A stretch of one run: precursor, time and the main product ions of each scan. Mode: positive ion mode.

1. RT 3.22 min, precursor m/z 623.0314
(289.9423 7)
(331.9520 12)
(351.9587 9)
(393.9693 24)
(413.9760 16)
(415.9717 14)
(455.9868 21)
(457.9822 7)
(475.9926 22)
(477.9887 41)
(540.0057 100)
(541.0071 13)
(558.0164 36)
(623.0317 99)

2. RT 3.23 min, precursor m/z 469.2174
(98.1035 14)
(116.0748 44)
(129.0706 28)
(133.0535 27)
(144.1055 63)
(197.1286 33)
(214.1568 40)
(229.1561 60)
(240.1243 15)
(242.1504 100)
(258.1334 60)
(276.1447 86)
(327.2361 13)
(467.2213 16)

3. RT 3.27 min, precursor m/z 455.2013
(101.0303 6)
(119.0398 7)
(120.0828 12)
(132.0831 46)
(133.0873 5)
(178.0880 100)
(179.0900 10)
(201.1266 6)
(227.1401 6)
(250.1059 10)
(278.1026 23)
(291.1694 6)
(296.1131 60)
(297.1173 8)

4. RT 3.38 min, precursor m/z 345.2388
(114.1328 100)
(115.1336 8)
(120.0841 17)
(173.1274 5)
(175.1216 18)
(185.1077 12)
(233.1647 16)
(234.1652 4)
(239.1511 4)
(261.1581 7)
(271.1786 8)
(283.1682 3)
(288.2047 6)

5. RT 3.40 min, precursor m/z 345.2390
(114.1321 100)
(115.1344 7)
(120.0850 19)
(175.1217 15)
(185.1066 9)
(233.1647 22)
(234.1687 4)
(261.1599 8)
(271.1772 5)
(288.2031 8)

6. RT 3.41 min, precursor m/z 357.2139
(115.0435 9)
(123.1194 8)
(137.1010 9)
(159.0673 38)
(187.1447 10)
(199.1798 12)
(202.1101 45)
(216.1247 100)
(217.1240 7)
(229.1550 7)
(257.1548 9)
(273.1850 7)
(339.2199 7)
(357.2130 8)

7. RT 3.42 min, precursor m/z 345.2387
(114.1323 100)
(115.1358 6)
(120.0844 17)
(175.1214 12)
(185.1036 8)
(233.1645 18)
(261.1566 7)
(271.1774 4)
(288.2037 10)

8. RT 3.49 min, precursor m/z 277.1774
(105.0738 25)
(119.0906 15)
(131.0916 24)
(159.1198 26)
(161.1350 14)
(166.0513 26)
(171.1128 15)
(173.1393 14)
(178.0507 39)
(185.1349 14)
(187.1138 19)
(187.1583 14)
(234.1127 24)
(277.1765 100)

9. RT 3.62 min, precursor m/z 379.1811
(131.0910 9)
(157.1040 10)
(178.0504 17)
(193.0777 9)
(213.1267 9)
(217.1207 8)
(220.0622 8)
(220.0973 100)
(229.1261 10)
(234.1141 33)
(269.1559 10)
(299.1693 10)
(377.1558 11)
(377.2245 13)

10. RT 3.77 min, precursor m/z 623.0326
(289.9427 7)
(331.9524 11)
(351.9608 8)
(393.9698 22)
(413.9760 16)
(415.9724 13)
(455.9856 20)
(457.9826 7)
(475.9937 25)
(477.9887 39)
(540.0057 100)
(541.0093 11)
(558.0172 36)
(623.0327 88)

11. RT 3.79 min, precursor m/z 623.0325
(289.9439 7)
(331.9542 13)
(351.9615 7)
(393.9705 20)
(413.9758 15)
(415.9716 14)
(455.9876 19)
(457.9841 6)
(475.9936 22)
(477.9891 36)
(540.0063 100)
(541.0100 10)
(558.0161 33)
(623.0328 95)

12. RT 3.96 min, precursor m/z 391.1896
(148.0351 4)
(149.0295 5)
(166.0530 8)
(178.0523 48)
(192.0694 14)
(193.0679 5)
(222.0396 5)
(232.0945 16)
(234.1138 100)
(235.1202 10)
(262.1044 5)
(278.1014 3)
(389.1940 10)
(389.2502 12)

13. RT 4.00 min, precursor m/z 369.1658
(145.1044 12)
(169.1075 11)
(173.1304 12)
(187.1109 10)
(187.1519 15)
(197.1390 13)
(231.1309 13)
(233.1556 11)
(256.1772 12)
(267.1750 11)
(269.1854 12)
(285.1809 12)
(303.1935 25)
(369.1648 100)

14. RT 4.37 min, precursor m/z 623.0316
(289.9425 7)
(331.9532 10)
(351.9600 8)
(393.9700 20)
(413.9761 14)
(415.9703 13)
(455.9859 18)
(457.9824 5)
(475.9929 21)
(477.9879 37)
(540.0052 98)
(541.0074 12)
(558.0161 36)
(623.0312 100)

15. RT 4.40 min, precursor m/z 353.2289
(105.0763 11)
(133.1008 14)
(147.1217 12)
(159.1202 21)
(161.1344 10)
(173.1289 14)
(175.1414 12)
(177.1708 10)
(223.0973 10)
(227.1802 15)
(239.1789 14)
(243.1741 19)
(287.1983 16)
(353.2285 100)

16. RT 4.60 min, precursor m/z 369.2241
(137.0025 6)
(137.0966 6)
(177.1290 8)
(189.1720 6)
(195.1030 9)
(209.1163 19)
(210.1160 10)
(216.1841 6)
(247.9327 7)
(255.1798 11)
(281.1342 100)
(285.0994 16)
(287.2021 9)
(335.2180 6)

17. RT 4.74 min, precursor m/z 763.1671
(137.0993 9)
(147.0457 45)
(149.0297 13)
(187.0389 9)
(239.0713 9)
(267.1203 12)
(308.0309 9)
(309.0371 18)
(313.0703 68)
(366.0752 10)
(379.0413 9)
(477.1150 64)
(478.1184 12)
(763.1667 100)

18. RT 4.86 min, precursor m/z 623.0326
(289.9438 7)
(331.9523 12)
(351.9588 9)
(393.9688 22)
(413.9768 13)
(415.9709 13)
(455.9863 20)
(457.9823 6)
(475.9913 23)
(477.9875 39)
(540.0038 100)
(541.0068 11)
(558.0158 33)
(623.0312 94)

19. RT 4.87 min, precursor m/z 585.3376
(99.0492 5)
(105.0767 4)
(123.1211 14)
(159.0682 10)
(176.0898 6)
(184.0754 6)
(202.1091 18)
(216.1230 100)
(217.1238 13)
(298.2037 5)
(324.2171 21)
(371.2162 34)
(372.2181 11)
(558.0170 7)

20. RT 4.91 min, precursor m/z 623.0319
(289.9427 6)
(331.9536 11)
(351.9600 9)
(393.9699 22)
(413.9755 14)
(415.9709 14)
(455.9855 19)
(457.9813 5)
(475.9923 22)
(477.9884 37)
(540.0049 100)
(541.0076 11)
(558.0146 32)
(623.0317 90)

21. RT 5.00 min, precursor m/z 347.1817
(95.0898 9)
(105.0729 5)
(117.0735 7)
(125.0621 4)
(133.1027 5)
(135.0844 6)
(137.0734 4)
(139.1050 5)
(159.1250 6)
(172.0788 4)
(185.0893 4)
(284.1698 4)
(319.1323 5)
(347.1802 100)

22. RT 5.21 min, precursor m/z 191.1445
(103.0596 13)
(105.0759 4)
(107.0541 100)
(108.0560 9)
(121.0685 29)
(135.0833 6)
(149.0987 5)

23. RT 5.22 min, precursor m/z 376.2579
(125.0755 3)
(126.0578 4)
(208.1466 6)
(209.1283 29)
(218.1283 12)
(219.1137 4)
(275.1753 14)
(292.2015 34)
(293.1877 19)
(294.1859 4)
(302.1857 37)
(303.1871 6)
(358.2470 4)
(376.2577 100)

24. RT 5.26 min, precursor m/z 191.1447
(98.1001 4)
(104.0609 7)
(105.0757 8)
(107.0530 100)
(107.0924 5)
(108.0549 18)
(115.0572 5)
(121.0697 37)
(133.0690 7)
(135.0818 14)
(144.0566 4)
(145.0636 4)
(149.0961 5)
(161.0981 9)

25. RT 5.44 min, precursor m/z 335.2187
(105.0760 24)
(107.0907 7)
(131.0897 7)
(149.0621 11)
(171.1159 17)
(210.1379 8)
(233.0764 7)
(247.0895 11)
(274.1761 8)
(294.2285 10)
(329.1807 7)
(333.1740 8)
(333.2010 20)
(335.2181 100)

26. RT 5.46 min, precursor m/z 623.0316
(289.9428 6)
(331.9527 11)
(351.9589 9)
(393.9698 22)
(413.9766 13)
(415.9720 15)
(455.9877 18)
(457.9832 7)
(475.9934 21)
(477.9882 38)
(540.0049 94)
(541.0087 12)
(558.0166 30)
(623.0326 100)

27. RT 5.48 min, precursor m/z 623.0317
(289.9429 6)
(331.9536 10)
(351.9581 7)
(393.9705 21)
(413.9742 13)
(415.9715 12)
(455.9866 17)
(457.9814 6)
(475.9925 21)
(477.9885 39)
(540.0060 96)
(541.0089 12)
(558.0157 36)
(623.0322 100)

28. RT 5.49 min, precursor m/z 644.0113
(151.0768 4)
(159.0939 5)
(205.1243 5)
(231.1452 5)
(270.1409 5)
(286.9882 6)
(289.1443 5)
(295.2287 5)
(331.1886 100)
(332.1917 23)
(335.1646 4)
(335.2167 75)
(336.2234 22)
(644.0057 15)

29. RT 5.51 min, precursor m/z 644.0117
(95.0917 3)
(282.2793 12)
(300.2912 16)
(318.2999 50)
(319.3019 10)
(331.1834 24)
(332.1895 6)
(333.2044 6)
(334.2168 3)
(335.2194 100)
(336.2197 16)
(602.0166 4)
(644.0104 7)

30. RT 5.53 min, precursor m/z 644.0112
(282.2793 29)
(283.2764 8)
(300.2899 33)
(301.2943 6)
(318.2993 100)
(319.2992 14)
(331.1859 34)
(332.1967 5)
(333.1672 7)
(333.2040 17)
(334.2068 5)
(335.2178 72)
(336.2207 8)
(644.0059 7)

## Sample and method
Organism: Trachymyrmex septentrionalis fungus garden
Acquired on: maXis
Time: day 0
Extract: dichloromethane:methanol 2:1
Treatment: Trichoderma sp. JKS1884
Material: fungus garden
Dataset: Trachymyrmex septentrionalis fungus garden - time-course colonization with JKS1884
